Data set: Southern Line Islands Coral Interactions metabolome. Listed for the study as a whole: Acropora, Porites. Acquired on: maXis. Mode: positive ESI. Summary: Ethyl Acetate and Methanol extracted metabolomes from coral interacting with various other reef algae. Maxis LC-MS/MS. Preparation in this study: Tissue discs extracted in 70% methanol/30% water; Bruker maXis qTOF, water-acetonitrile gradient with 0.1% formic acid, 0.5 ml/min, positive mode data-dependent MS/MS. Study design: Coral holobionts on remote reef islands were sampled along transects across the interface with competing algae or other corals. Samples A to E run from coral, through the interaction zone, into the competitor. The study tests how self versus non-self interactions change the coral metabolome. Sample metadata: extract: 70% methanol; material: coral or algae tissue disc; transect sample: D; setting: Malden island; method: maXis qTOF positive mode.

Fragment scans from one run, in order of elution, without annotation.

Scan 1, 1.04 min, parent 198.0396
m/z (Th)	I
138.9861	100
175.0141	78
176.0175	70
116.9617	68
117.0022	49
140.9512	45
123.9768	44
157.0040	44
120.9833	43
129.9739	43
145.0034	43
158.9967	43
193.0309	41
177.0244	40
110.9854	39
178.0117	38
100.9782	30
139.9854	26

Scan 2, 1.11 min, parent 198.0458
m/z (Th)	I
175.0148	100
120.9818	52
157.0007	48
176.0149	47
159.0106	46
139.9854	45
153.0480	38
140.9874	38
134.0123	33
134.9726	32
122.9771	31
157.0070	31
113.8980	30
109.9478	29
138.9891	28
127.0698	27
152.9864	27
155.0218	26

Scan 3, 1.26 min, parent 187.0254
m/z (Th)	I
98.9875	100
121.9858	38
157.0001	28
126.9961	26
135.0350	26
116.0880	23
134.9772	23
115.0843	23
116.9689	23
173.1430	23
139.0014	22
185.0186	22
131.0016	21
157.0088	21
116.9969	20
175.0260	20
158.0100	18
122.9770	17

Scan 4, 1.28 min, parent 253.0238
m/z (Th)	I
198.9793	100
235.0092	68
95.1115	42
212.9674	40
168.9700	39
120.9613	37
218.9866	37
175.0260	34
236.0095	34
125.1342	33
165.9461	33
191.9842	33
199.9755	33
111.0357	31
237.0008	31
251.0230	31
178.9583	31
200.9769	30

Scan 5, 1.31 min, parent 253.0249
m/z (Th)	I
235.0138	100
198.9814	91
216.9938	65
201.9733	59
199.9795	46
57.0547	45
157.0108	43
173.0330	35
120.1134	34
200.9888	32
163.1172	27
193.9572	27
200.8885	27
175.0260	26
111.0735	24
165.0013	23
206.0587	23
194.9577	22

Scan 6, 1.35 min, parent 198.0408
m/z (Th)	I
138.9844	100
157.0022	93
175.0152	73
159.0061	58
178.9637	45
152.9889	43
177.0312	42
175.0524	38
156.9832	34
162.9749	33
155.0020	32
139.9996	29
128.0545	28
136.1150	28
177.0516	28
137.0059	27
116.9517	27
120.9859	26

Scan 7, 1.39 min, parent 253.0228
m/z (Th)	I
198.9815	100
216.9953	93
235.0106	82
199.9762	57
96.9691	33
193.9501	33
219.0845	31
191.9787	27
200.9873	27
146.9417	26
167.9521	26
199.0056	26
131.0313	25
142.1177	24
81.0613	22
157.0033	22
253.0217	22
162.9520	20

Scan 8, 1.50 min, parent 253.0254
m/z (Th)	I
235.0053	100
198.9799	75
216.9908	64
140.9527	30
186.9622	24
217.9958	23
199.9731	22
217.0212	22
208.9863	21
219.0138	21
61.9924	20
175.0339	20
236.0101	20
52.0215	18
234.9653	18
163.9521	17
153.9703	17
200.9798	16

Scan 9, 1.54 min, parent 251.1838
m/z (Th)	I
198.9780	100
216.9960	64
194.9521	51
116.0923	46
101.9848	43
235.0103	42
203.9981	41
162.8835	40
190.2177	39
194.9966	38
199.9758	37
137.0152	35
164.9681	35
217.9899	35
201.0042	33
236.0038	32
105.0916	31
157.0132	31

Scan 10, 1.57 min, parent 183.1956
m/z (Th)	I
120.9809	100
134.0146	46
101.9748	37
104.8775	36
104.9835	36
116.9668	36
126.9969	36
142.9923	36
97.9884	34
115.9979	34
157.0084	34
121.0051	33
131.0085	31
149.0002	31
175.0287	30
130.9789	29
138.9985	28
165.8051	13

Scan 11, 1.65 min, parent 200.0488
m/z (Th)	I
138.9852	100
140.9928	44
175.0211	43
161.0090	39
131.0882	38
120.9851	36
156.9975	35
122.9749	33
159.0086	33
166.9939	33
98.0141	32
157.0137	29
104.9815	28
134.9772	28
116.9969	28
105.0978	27
116.9539	27
169.9391	24

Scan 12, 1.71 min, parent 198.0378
m/z (Th)	I
157.0033	100
175.0152	75
141.0005	48
104.9754	44
116.9625	44
137.0012	43
138.9816	43
122.9837	41
180.9771	39
159.0013	37
166.9965	35
139.1436	34
138.9972	33
107.0123	32
193.0323	31
120.9854	30
181.0226	30
177.0278	28

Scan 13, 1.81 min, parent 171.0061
m/z (Th)	I
134.9766	100
116.9572	49
132.0334	46
110.0354	44
152.9864	43
115.8479	36

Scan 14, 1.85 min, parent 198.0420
m/z (Th)	I
138.9828	100
175.0179	100
157.0001	59
139.9868	47
157.0146	43
144.9435	41
174.9312	41
75.9875	39
140.9952	39
117.9570	35
187.0520	34
138.9990	33
116.9818	32
120.9722	31
96.0885	31
158.9998	29
122.9947	28
177.0463	27

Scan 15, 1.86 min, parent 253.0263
m/z (Th)	I
235.0088	100
216.9985	78
198.9832	50
180.9622	43
208.9748	28
133.1358	27
154.9623	25
123.1140	23
191.1523	23
218.9873	23
186.1819	23
124.0344	22
169.0166	22
178.9610	21
213.1388	20
219.9988	19
95.1057	18
134.0607	18

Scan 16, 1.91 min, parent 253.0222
m/z (Th)	I
216.9963	100
235.0056	98
198.9742	45
207.9546	37
216.1366	37
201.0014	35
173.9717	34
183.9561	34
184.9726	33
98.0850	31
147.1565	31
223.9935	30
200.9787	29
218.9917	29
208.9777	29
183.9912	28
189.9982	28
149.8977	26

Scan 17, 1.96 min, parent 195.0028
m/z (Th)	I
175.0163	100
178.9264	46
166.9965	44
107.1111	43
166.0692	37
161.1404	36
110.0334	35
134.9771	35
136.9733	35
159.0827	35
156.9808	34
137.1224	31
138.9953	30
153.9728	29
137.0082	26
154.9747	26
137.1061	24
178.0170	24

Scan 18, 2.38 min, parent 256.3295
m/z (Th)	I
218.9873	100
147.9690	48
236.9943	43
212.9645	41
105.0896	41
186.9731	41
87.9583	38
161.9804	38
199.9899	38
182.9559	35
235.0019	34
208.9748	31
194.9605	30
195.0022	30
242.0940	29
149.8879	28
175.0287	28
200.9745	28

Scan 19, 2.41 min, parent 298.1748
m/z (Th)	I
136.0978	100
229.9972	64
213.9925	52
241.9763	52
182.9451	48
212.9790	48
244.9766	42
272.9947	42
206.0302	38
269.9906	37
270.9235	34
136.9523	26
174.9312	25
210.0581	23
255.2126	21
137.9721	15
236.0497	14
159.1429	11

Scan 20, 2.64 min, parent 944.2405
m/z (Th)	I
944.2429	100
716.4210	51
726.3325	30
765.9213	28
827.7950	27
216.2624	26
539.5217	24
736.7821	20
502.7625	11
82.0770	8
310.3396	4

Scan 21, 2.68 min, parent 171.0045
m/z (Th)	I
134.9736	100
116.9602	62
135.0142	34
152.9914	33
109.0937	30
161.9474	30
99.8990	29
128.0545	28
129.0068	27
100.1041	26
155.0169	26
128.9842	25

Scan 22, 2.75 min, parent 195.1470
m/z (Th)	I
138.9850	100
176.9775	28
135.9734	24
175.0149	24
171.0046	23
134.9680	21
157.0208	20
107.0741	18
147.0165	18
173.0095	18
118.9600	17
173.0435	17
135.0674	17
178.0648	16
180.9663	14
120.9810	9

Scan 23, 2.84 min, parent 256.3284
m/z (Th)	I
237.0092	100
139.9996	55
206.9913	55
198.9827	53
178.0117	50
200.9772	50
199.9712	49
134.9772	46
236.0283	45
118.9426	43
159.1153	43
235.0019	36
169.0214	35
218.7900	34
181.9718	31
205.9616	28
127.9441	20

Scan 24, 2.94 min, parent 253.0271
m/z (Th)	I
235.0123	100
198.9806	98
164.9655	76
217.9937	34
153.0061	29
165.9436	29
141.0141	29
167.9728	27
231.1487	27
140.9503	27
199.9634	27
214.0319	27
237.0109	26
183.9615	25
199.9811	24
163.9675	22
169.0218	21
237.0814	21

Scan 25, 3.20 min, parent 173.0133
m/z (Th)	I
138.9881	100
120.9859	53
157.0060	52
152.9914	49
129.0249	41
116.9666	38
148.0271	37
157.0233	31
130.0403	31
131.9603	28
132.9315	28
91.0255	28
157.0507	28
150.0513	27
158.0050	27
113.9674	26
147.0431	25
141.1678	23

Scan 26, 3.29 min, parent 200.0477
m/z (Th)	I
157.0018	100
175.0163	86
138.9861	84
116.9576	66
117.0027	63
104.9427	50
197.0282	45
105.0937	44
150.9914	40
152.9902	40
122.9763	38
143.1066	38
144.1204	37
171.1296	37
158.0100	35
120.9785	34
139.0638	34
175.0366	32

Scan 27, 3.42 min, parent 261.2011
m/z (Th)	I
235.0153	100
216.9964	71
198.9790	65
134.9726	49
183.0259	41
200.9930	35
255.0156	35
119.9935	34
157.0158	33
209.0123	33
215.0173	33
165.0090	32
210.9823	32
117.9224	31
121.9089	31
236.0222	30
130.9197	28
208.9777	27

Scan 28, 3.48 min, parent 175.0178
m/z (Th)	I
138.9864	100
157.0017	99
175.0168	89
117.0082	56
116.9560	50
99.0019	44
143.0161	42
151.0502	41
140.9952	40
133.0440	39
104.9468	38
139.9808	38
159.0092	37
94.9679	35
130.0398	35
120.9705	32
157.9950	28
134.9749	20

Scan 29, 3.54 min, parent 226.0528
m/z (Th)	I
157.0118	100
138.9960	88
148.9949	87
175.0208	64
169.0011	53
118.9979	50
138.8738	49
164.9528	49
166.9965	49
126.9986	48
202.0130	48
83.0228	47
185.0137	47
119.9913	42
172.9964	42
159.1304	41
103.0752	40
162.9343	40

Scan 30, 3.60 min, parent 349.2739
m/z (Th)	I
349.2751	100
299.9887	16
246.9527	14
264.9061	13
247.1529	13
276.9092	13
223.9817	12
318.0042	12
321.9207	12
173.0933	11
297.9048	11
143.1256	11
111.1071	11
245.9590	10
211.1443	10
295.9601	10
266.2133	10
297.2421	9

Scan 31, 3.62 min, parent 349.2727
m/z (Th)	I
349.2756	100
103.0692	26
231.0005	24
259.9790	21
269.9841	21
253.9233	21
274.9716	20
246.9933	20
194.9633	19
233.1109	19
247.9765	18
306.9773	18
331.2332	18
124.1098	17
220.9357	17
255.9478	17
280.9782	17
107.0082	17

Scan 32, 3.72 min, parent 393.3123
m/z (Th)	I
393.3121	100
149.0600	20
183.1606	8
217.1151	7
382.6906	7
271.1464	7
293.2236	7
244.2046	6
161.1354	6
270.9301	6
276.9357	6
129.1380	6
137.1341	6
98.9821	6
150.1317	6
207.1317	6
233.1626	6
237.1427	6

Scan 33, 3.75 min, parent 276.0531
m/z (Th)	I
216.9954	100
133.1014	56
198.9814	51
116.9604	49
223.9566	48
165.9462	45
223.0473	44
220.9328	43
176.1497	41
183.9562	40
208.9720	37
193.0808	36
113.0182	35
212.9734	34
221.9369	33
126.0153	32
152.9939	32
212.0766	32

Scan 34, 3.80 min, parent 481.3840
m/z (Th)	I
481.3859	100
316.8198	31
259.1293	30
479.0249	28
366.9305	26
269.0267	25
153.1736	24
378.9772	22
348.9725	22
438.9203	21
206.0959	21
302.2701	20
308.1677	20
386.2070	20
477.4274	20
192.8983	19
344.0262	19
442.6898	19

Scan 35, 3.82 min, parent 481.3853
m/z (Th)	I
481.3876	100
159.1129	21
311.0010	20
328.9766	20
332.2156	19
408.9300	18
338.3276	17
412.9974	17
424.5161	17
235.1606	16
381.9511	16
164.9630	16
131.0905	15
171.1713	15
303.1185	15
275.1928	14
297.2147	14
149.0824	14

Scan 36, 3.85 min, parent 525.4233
m/z (Th)	I
525.4294	100
427.1037	30
348.7346	29
402.6749	28
198.1754	26
446.4291	24
473.3479	21
172.1231	21
284.1568	21
334.3560	21
424.9386	21
410.3037	20
122.0562	20
278.9965	20
302.2424	19
523.4047	19
367.0068	18
490.9036	18

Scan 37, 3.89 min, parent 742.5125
m/z (Th)	I
621.4548	100
622.4653	72
624.4700	59
623.4701	53
621.5519	37
295.1696	35
631.9716	34
358.9372	32
539.0641	31
436.2971	30
605.4601	30
490.9521	29
598.8954	28
397.2929	27
621.5036	27
381.3368	27
625.4883	25
671.8929	24

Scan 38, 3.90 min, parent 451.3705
m/z (Th)	I
451.3730	100
449.3171	36
366.0161	29
124.1165	28
327.0983	26
323.9130	26
277.1819	25
121.1256	23
324.8917	23
197.9093	23
386.9780	23
354.9397	22
394.9911	22
173.1745	20
435.3372	20
393.3591	19
136.1127	19
157.1131	19

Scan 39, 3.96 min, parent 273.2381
m/z (Th)	I
185.1648	100
184.1640	75
216.9919	72
208.9576	57
151.1211	56
256.2394	55
146.0841	53
178.1711	53
125.0941	49
219.0080	47
181.1539	45
221.9814	45
141.0709	42
242.2737	42
247.0121	42
199.1489	40
199.8714	40
200.1550	40

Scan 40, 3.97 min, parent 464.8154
m/z (Th)	I
198.1894	100
361.7786	93
404.2582	85
122.0892	79
130.0836	79
349.2478	76
257.2295	75
370.0101	75
392.4634	75
386.2539	73
342.9343	72
187.2019	69
308.2131	69
427.2806	67
377.0577	66
431.4132	66
447.2286	66
179.0889	64

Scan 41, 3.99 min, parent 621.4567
m/z (Th)	I
621.4498	100
410.7433	64
176.0863	58
478.9552	52
261.1872	51
303.2155	51
387.2991	51
526.0193	51
603.4315	47
517.2636	46
291.1855	45
476.9491	44
263.1758	42
404.2062	42
466.2854	42
124.1098	40
350.1485	38
390.9350	38

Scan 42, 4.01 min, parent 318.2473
m/z (Th)	I
205.1841	100
206.1845	86
315.7331	45
192.0367	44
164.1664	43
205.1341	41
246.9589	41
288.2042	41
147.1638	41
267.1885	41
278.1726	40
262.0403	37
176.9855	36
158.1352	35
244.1487	34
141.1773	33
267.2894	33
119.1207	32

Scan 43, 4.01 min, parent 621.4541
m/z (Th)	I
621.4617	100
426.3036	34
290.2522	28
425.6610	24
609.2471	22
284.9391	21
483.3694	21
469.4499	21
251.1430	18
410.9572	18
428.3222	18
505.5828	17
217.1620	17
545.0051	17
245.1917	16
317.2309	16
418.4111	16
231.2033	16

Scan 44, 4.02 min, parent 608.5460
m/z (Th)	I
287.2555	100
134.1203	98
177.1603	88
487.9093	79
133.1196	77
548.3513	75
606.4646	72
135.0929	70
408.1254	70
469.7777	70
288.0251	67
503.6556	63
230.9582	60
469.3377	60
286.2443	56
530.4155	54
333.2541	51
413.3650	51

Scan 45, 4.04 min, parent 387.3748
m/z (Th)	I
205.1836	100
328.9730	43
129.1380	28
258.9819	27
184.1182	27
329.9810	25
127.0721	24
353.9542	24
273.2350	24
325.9725	24
135.1091	23
159.0401	23
226.1795	23
296.7139	23
245.1979	23
368.1479	23
238.9516	22
121.0270	22

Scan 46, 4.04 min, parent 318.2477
m/z (Th)	I
205.1836	100
316.2753	75
158.1677	40
167.1175	39
110.0960	37
157.8199	37
122.0012	36
258.9082	35
202.1686	34
249.2194	34
273.2350	34
193.1748	33
282.9602	33
177.1629	32
221.1577	31
206.1845	30
250.1094	29
182.1277	27

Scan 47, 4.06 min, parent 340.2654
m/z (Th)	I
205.1854	100
239.1978	80
340.2649	70
235.0660	63
277.9734	62
189.1706	61
270.1938	61
277.0052	61
294.9926	61
258.1497	59
135.0374	52
300.1766	52
321.2247	52
120.1134	51
311.9460	50
276.6973	49
109.0917	48
117.0185	47

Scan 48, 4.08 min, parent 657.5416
m/z (Th)	I
460.4369	100
498.7317	96
366.3322	89
475.9716	89
435.9313	86
212.1578	79
471.8681	79
561.8666	72
577.4821	70
277.2306	65
644.4218	65
584.9151	61
428.3016	60
311.1941	56
424.0200	54
600.7236	54
382.3558	51
430.9214	51

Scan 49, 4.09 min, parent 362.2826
m/z (Th)	I
205.1898	100
319.9611	67
156.1820	66
328.9693	65
303.9196	64
160.1213	63
183.1977	60
131.0769	57
240.1716	57
213.2115	56
194.0611	55
337.2630	55
339.9551	55
163.1198	53
323.3973	51
166.1360	50
353.7258	50
279.7051	49

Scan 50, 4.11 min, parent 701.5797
m/z (Th)	I
701.5742	100
472.3957	27
484.3151	24
678.0466	23
339.2729	20
450.9363	20
164.1103	20
205.1769	20
359.2729	19
370.2322	19
589.6954	19
488.8682	18
611.9720	18
462.9046	18
443.9513	17
558.8464	17
542.9207	16
598.9880	15

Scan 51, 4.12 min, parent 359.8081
m/z (Th)	I
133.1161	100
205.1911	50
199.2416	49
263.9093	49
303.6975	47
340.9945	44
187.1093	43
255.2859	43
290.9783	42
181.1373	42
274.9948	42
267.2015	41
201.0833	40
287.0261	40
317.2735	38
309.2064	37
338.2983	37
132.1433	36

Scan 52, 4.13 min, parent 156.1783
m/z (Th)	I
106.9929	100
134.0123	65
120.9767	44
125.0041	43
97.9845	40
117.0034	37
88.9711	35
116.0001	35
122.9727	33
134.9772	27
153.0284	21

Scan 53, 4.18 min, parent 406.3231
m/z (Th)	I
406.3213	100
159.1480	23
357.9724	20
362.0058	19
141.0874	17
221.1725	17
296.2478	17
369.2754	17
133.1226	17
178.1738	16
349.2255	16
321.3317	16
404.3423	16
403.8096	15
338.1885	15
312.9522	14
318.9491	14
331.0811	14

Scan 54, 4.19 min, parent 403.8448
m/z (Th)	I
386.3805	100
148.1046	85
298.9467	82
324.9635	77
144.1180	74
317.2380	74
287.2251	71
136.1104	65
199.1770	65
381.2863	65
177.1523	60
210.1620	60
359.1107	60
401.3619	60
165.1778	58
307.2320	58
221.1903	57
298.3207	57

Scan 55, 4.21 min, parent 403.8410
m/z (Th)	I
133.1161	100
144.1180	91
356.9564	78
348.9800	76
241.1597	75
122.0562	69
381.2940	69
328.3090	67
341.2850	67
103.0631	66
164.1511	66
245.2228	66
265.2399	66
214.9735	64
310.1241	64
327.3046	64
346.9638	64
232.9863	61

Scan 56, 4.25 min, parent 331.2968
m/z (Th)	I
331.2925	100
329.2764	16
99.0712	13
250.3046	12
149.1505	12
143.9627	11
279.9782	11
324.9097	11
217.1063	11
291.9605	11
206.9484	10
329.3160	10
142.9352	10
109.1000	10
241.2401	10
285.9918	10
295.2654	10
152.9999	9

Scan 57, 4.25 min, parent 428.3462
m/z (Th)	I
428.3479	100
425.8377	24
329.0199	23
144.1156	20
222.1000	20
342.2380	20
286.0288	19
166.1303	19
361.9566	19
380.9637	19
401.3181	17
272.9619	17
336.9488	17
281.9633	16
406.9882	16
313.0755	16
341.9545	16
349.2552	16

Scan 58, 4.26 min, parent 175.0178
m/z (Th)	I
157.0051	100
109.9937	37
157.0682	35
97.9806	33
91.0768	30
107.0762	30
116.9625	28
152.9914	24
140.9905	23
147.0069	23
159.0325	19
175.0149	18
138.9958	18
122.9837	17
158.0901	15

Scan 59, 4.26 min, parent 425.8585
m/z (Th)	I
133.1221	100
214.9735	70
407.4501	66
337.2155	65
312.1851	62
331.7043	62
301.9103	57
411.9746	57
156.1341	55
344.3512	55
305.6884	53
234.1392	52
319.2336	51
331.9509	51
367.1060	48
216.0342	47
225.9401	47
363.3477	47

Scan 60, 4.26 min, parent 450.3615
m/z (Th)	I
450.3654	100
397.4556	28
374.7538	26
379.9582	25
292.0387	25
310.0259	23
166.1411	22
176.9802	22
406.7433	22
339.2949	21
399.9675	21
400.0988	21
133.1175	21
188.1672	21
189.2116	21
447.3622	21
177.1550	21
428.4417	21
